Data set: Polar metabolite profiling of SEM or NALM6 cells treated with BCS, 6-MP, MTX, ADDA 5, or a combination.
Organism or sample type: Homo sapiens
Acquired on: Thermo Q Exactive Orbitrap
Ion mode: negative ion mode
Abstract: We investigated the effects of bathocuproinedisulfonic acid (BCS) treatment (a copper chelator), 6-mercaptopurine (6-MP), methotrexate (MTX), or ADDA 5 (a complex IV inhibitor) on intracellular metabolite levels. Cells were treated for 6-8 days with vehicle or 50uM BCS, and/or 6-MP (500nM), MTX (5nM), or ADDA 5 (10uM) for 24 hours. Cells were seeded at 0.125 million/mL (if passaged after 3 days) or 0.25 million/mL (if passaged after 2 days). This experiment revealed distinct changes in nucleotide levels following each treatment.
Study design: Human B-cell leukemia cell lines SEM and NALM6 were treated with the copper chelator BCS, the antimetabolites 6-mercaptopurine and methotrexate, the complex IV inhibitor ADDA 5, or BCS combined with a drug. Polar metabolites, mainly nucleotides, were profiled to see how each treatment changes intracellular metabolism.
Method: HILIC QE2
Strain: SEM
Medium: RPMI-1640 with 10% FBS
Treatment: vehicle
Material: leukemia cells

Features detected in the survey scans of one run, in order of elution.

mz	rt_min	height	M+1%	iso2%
382.966	6.31	4.6e5	-	-
261.966	6.31	4.4e5	-	-
416.947	6.31	4.3e5	-	-
245.030	6.31	4.2e5	-	-
277.975	6.31	3.5e5	-	-
365.975	6.31	3.3e5	-	-
321.001	6.31	3.2e5	-	-
588.988	6.31	3.1e5	-	-
426.954	6.31	3.1e5	-	-
333.042	6.31	3.0e5	-	-
234.970	6.31	2.6e5	-	-
458.902	6.31	2.6e5	-	-
626.953	6.31	2.6e5	-	-
379.007	6.31	2.5e5	-	-
225.997	6.31	2.3e5	-	-
226.008	6.31	2.2e5	-	-
310.977	6.31	2.0e5	-	-
382.982	6.31	2.0e5	-	-
369.002	6.31	2.0e5	-	-
244.007	6.31	2.0e5	-	-
292.965	6.31	1.9e5	-	-
260.987	6.33	1.1e6	-	-
283.264	6.33	5.9e5	-	-
243.990	6.33	4.0e5	-	-
256.974	6.33	2.6e5	-	-
394.763	6.38	3.2e5	-	-
124.989	6.41	4.9e5	-	-
245.972	6.43	1.4e6	-	-
277.943	6.43	1.2e6	-	-
625.951	6.43	1.1e6	32	-
641.946	6.43	5.6e5	-	-
410.960	6.43	5.5e5	-	-
492.933	6.43	4.1e5	-	-
245.981	6.43	3.2e5	-	-
426.955	6.43	2.4e5	-	-
85.029	6.43	4.0e6	-	-
380.986	6.43	3.2e6	17	-
226.997	6.43	3.2e6	6	31
87.009	6.43	2.9e6	-	-
350.975	6.43	2.6e6	9	9
106.997	6.43	2.2e6	-	-
383.047	6.43	2.2e6	16	-
83.014	6.43	2.1e6	-	-
71.014	6.43	1.6e6	-	-
209.031	6.43	1.4e6	-	-
347.026	6.43	9.5e5	20	-
136.042	6.43	8.1e5	-	-
106.042	6.43	8.0e5	-	-
163.026	6.43	6.8e5	-	-
208.986	6.43	6.0e5	-	-
401.058	6.43	4.7e5	-	-
337.042	6.43	3.9e5	-	-
277.996	6.43	3.7e5	-	-
154.059	6.43	3.5e5	-	-
161.010	6.43	3.3e5	-	-
321.985	6.43	3.3e5	28	-
132.058	6.43	2.4e5	-	-
321.046	6.43	2.3e5	-	-
395.177	6.45	5.0e5	-	-
101.025	6.46	1.4e6	-	-
154.015	6.46	5.6e5	-	-
121.000	6.48	9.5e5	-	-
230.990	6.48	7.7e5	-	-
154.986	6.48	4.7e5	-	-
117.021	6.48	3.4e5	-	-
217.987	6.48	3.0e5	-	-
172.027	6.48	3.0e5	-	-
107.992	6.48	2.9e5	-	-
834.903	6.48	2.4e5	-	-
437.048	6.48	2.2e5	-	-
258.090	6.48	2.1e5	-	-
88.004	6.48	2.1e5	-	-
137.106	6.48	2.1e5	-	-
792.938	6.51	3.9e6	35	12
190.037	6.51	3.0e6	-	-
760.967	6.51	1.8e6	29	6
199.983	6.51	1.7e6	10	10
812.922	6.51	1.5e6	35	28
198.015	6.51	1.4e6	10	-
102.020	6.51	1.4e6	-	-
89.024	6.51	1.4e6	-	-
165.041	6.51	1.1e6	-	-
139.007	6.51	8.3e5	-	-
87.885	6.51	7.8e5	-	-
167.006	6.51	7.6e5	-	-
212.076	6.51	7.1e5	-	-
135.031	6.51	7.0e5	-	-
98.743	6.51	6.2e5	-	-
139.999	6.51	6.0e5	-	-
213.982	6.51	5.7e5	25	-
94.981	6.51	5.6e5	-	-
199.010	6.51	5.3e5	-	-
123.016	6.51	5.1e5	-	-
137.037	6.51	4.9e5	-	-
153.993	6.51	4.7e5	-	-
135.987	6.51	4.4e5	-	-
199.023	6.51	4.2e5	-	-
776.962	6.51	4.2e5	-	-
170.021	6.51	4.2e5	-	-
728.996	6.51	4.2e5	-	-
